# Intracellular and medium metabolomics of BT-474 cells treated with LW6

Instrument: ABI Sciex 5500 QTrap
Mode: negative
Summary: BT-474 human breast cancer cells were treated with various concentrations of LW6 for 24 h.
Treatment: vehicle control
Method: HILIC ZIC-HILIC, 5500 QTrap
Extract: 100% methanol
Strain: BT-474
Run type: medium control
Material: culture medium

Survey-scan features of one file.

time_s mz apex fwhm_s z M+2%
304 120.012 3.4e4 21 - -
305 78.960 2.4e2 7 - -
315 78.960 3.9e2 5 - -
327 78.960 7.0e2 5 - -
342 78.960 7.9e2 5 - -
344 120.012 7.0e4 5 - -
346 78.960 7.0e2 5 - -
351 78.960 9.6e2 7 - -
355 87.009 3.3e3 181 - -
355 78.960 9.6e2 19 - -
358 102.056 6.4e3 8 - -
359 79.957 2.6e3 9 - -
362 120.012 4.2e4 17 - -
363 78.960 9.6e2 19 - -
365 88.040 1.3e4 103 - -
373 408.011 7.9e2 6 - -
377 88.040 2.3e4 9 - -
384 102.056 5.4e6 10 - -
384 128.035 1.2e6 9 - -
384 78.960 8.7e2 12 - -
387 79.957 3.3e4 9 - -
396 88.040 3.1e6 6 - -
398 115.004 7.2e5 11 - -
398 78.960 7.9e2 13 - -
401 88.040 2.7e6 12 - -
403 115.004 3.9e5 6 - -
409 115.004 1.1e5 5 - -
413 73.033 3.2e4 14 - -
415 99.009 4.9e3 14 - -
422 79.957 1.2e3 11 - -
431 79.957 1.6e3 9 - -
434 120.012 1.5e6 12 - -
434 74.007 4.2e5 12 - -
437 120.012 4.3e4 14 - -
437 115.004 1.7e4 12 - -
441 78.960 1.0e3 9 - -
447 115.004 4.7e4 13 - -
448 71.014 1.6e4 13 - -
462 111.009 8.9e4 46 - -
516 111.009 1.3e5 11 - -
516 173.009 1.3e4 21 - -
775 131.083 6.0e5 20 - -
775 156.078 3.7e4 19 - -
